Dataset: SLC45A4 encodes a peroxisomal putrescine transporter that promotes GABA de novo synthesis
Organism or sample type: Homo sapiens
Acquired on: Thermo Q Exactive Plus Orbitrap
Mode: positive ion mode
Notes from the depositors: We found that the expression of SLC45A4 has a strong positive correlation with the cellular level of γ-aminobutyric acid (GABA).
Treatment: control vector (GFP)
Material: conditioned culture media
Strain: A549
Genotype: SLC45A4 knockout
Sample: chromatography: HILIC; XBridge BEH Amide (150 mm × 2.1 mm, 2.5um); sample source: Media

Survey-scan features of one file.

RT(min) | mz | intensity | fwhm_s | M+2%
19.04 | 302.269 | 3.9e4 | 63 | -
19.08 | 195.149 | 4.6e4 | 174 | -
19.08 | 195.113 | 9.3e4 | 174 | -
19.08 | 264.144 | 4.6e4 | 148 | -
19.08 | 142.123 | 4.0e4 | 200 | -
19.09 | 294.206 | 1.2e5 | 174 | -
19.09 | 772.274 | 7.6e4 | 30 | -
19.14 | 209.013 | 5.8e4 | 119 | -
19.16 | 256.263 | 1.0e5 | 114 | -
19.17 | 160.062 | 1.4e5 | 147 | -
19.17 | 214.036 | 4.9e4 | 175 | -
19.17 | 253.191 | 4.1e4 | 146 | -
19.20 | 103.087 | 1.0e5 | 156 | -
19.21 | 287.100 | 1.2e5 | 175 | -
19.21 | 357.096 | 4.6e4 | 146 | -
19.21 | 204.102 | 4.4e4 | 175 | -
19.23 | 219.174 | 4.0e4 | 128 | -
19.26 | 400.254 | 3.8e4 | 73 | -
19.26 | 241.095 | 7.2e4 | 144 | -
19.26 | 470.155 | 4.4e4 | 130 | -
19.26 | 381.117 | 4.4e4 | 140 | -
19.27 | 186.185 | 5.6e4 | 168 | -
19.27 | 179.118 | 5.1e4 | 170 | -
19.29 | 199.073 | 9.9e4 | 170 | -
19.30 | 244.264 | 4.9e4 | 124 | -
19.32 | 396.128 | 5.2e4 | 111 | -
19.32 | 402.117 | 1.3e5 | 175 | -
19.39 | 138.030 | 1.3e5 | 147 | -
19.39 | 291.253 | 3.8e4 | 121 | -
19.41 | 289.293 | 4.1e4 | 170 | -
19.44 | 325.212 | 4.1e4 | 152 | -
19.45 | 210.041 | 9.4e4 | 164 | -
19.46 | 158.056 | 6.2e4 | 114 | -
19.48 | 115.095 | 6.0e4 | 297 | -
19.51 | 386.074 | 5.0e4 | 170 | -
19.52 | 344.207 | 4.8e4 | 131 | -
19.62 | 257.190 | 4.0e4 | 4 | -
19.75 | 550.629 | 9.9e4 | 58 | -
19.76 | 198.062 | 4.9e4 | 103 | -
19.85 | 215.125 | 9.5e4 | 141 | -
19.85 | 217.107 | 8.7e4 | 6 | -
19.88 | 551.632 | 4.7e4 | 58 | -
19.90 | 368.064 | 4.3e4 | 162 | -
19.93 | 232.066 | 5.2e4 | 117 | -
19.94 | 217.106 | 9.6e4 | 5 | -
19.94 | 386.094 | 5.7e4 | 132 | -
19.96 | 178.134 | 1.9e5 | 40 | -
19.97 | 217.106 | 8.5e4 | 2 | -
19.97 | 309.217 | 4.2e4 | 121 | -
20.01 | 113.035 | 4.1e4 | 158 | -
20.05 | 217.107 | 8.4e4 | 3 | -
20.08 | 149.084 | 4.2e4 | 66 | -
20.11 | 390.046 | 4.0e4 | 223 | -
20.12 | 129.077 | 1.4e5 | 76 | -
20.12 | 250.058 | 6.5e4 | 134 | -
20.13 | 116.144 | 2.0e5 | 73 | -
20.26 | 143.118 | 8.7e4 | 113 | -
20.27 | 113.054 | 3.9e4 | 89 | -
20.29 | 127.123 | 4.7e4 | 88 | -
20.41 | 183.161 | 4.6e4 | 40 | -
20.41 | 158.131 | 4.2e4 | 25 | -
20.48 | 89.116 | 1.3e5 | 45 | -
20.53 | 158.154 | 1.8e5 | 118 | -
20.57 | 102.067 | 1.8e5 | 52 | -
20.57 | 180.138 | 4.6e4 | 141 | -
20.72 | 89.054 | 6.3e4 | 28 | -
21.09 | 186.953 | 4.0e4 | 65 | -
21.18 | 173.129 | 4.0e4 | 38 | -
21.22 | 93.022 | 4.1e4 | 18 | -
21.29 | 252.171 | 7.1e4 | 29 | -
21.37 | 119.126 | 4.9e4 | 35 | -
21.57 | 155.087 | 5.4e4 | 20 | -
21.58 | 255.120 | 1.2e5 | 26 | -
21.60 | 297.202 | 3.9e4 | 23 | -
21.60 | 180.109 | 9.4e4 | 20 | -
21.61 | 253.175 | 1.2e5 | 36 | -
21.62 | 254.136 | 1.1e5 | 21 | -
21.62 | 236.125 | 1.1e5 | 35 | -
21.62 | 153.090 | 1.5e5 | 21 | -
21.63 | 179.035 | 4.9e4 | 14 | -
21.64 | 117.114 | 2.0e5 | 21 | -
21.64 | 227.187 | 1.0e5 | 34 | -
21.67 | 721.507 | 4.2e4 | 34 | -
21.95 | 571.932 | 1.3e5 | 4 | -
21.96 | 554.906 | 2.5e5 | 3 | -
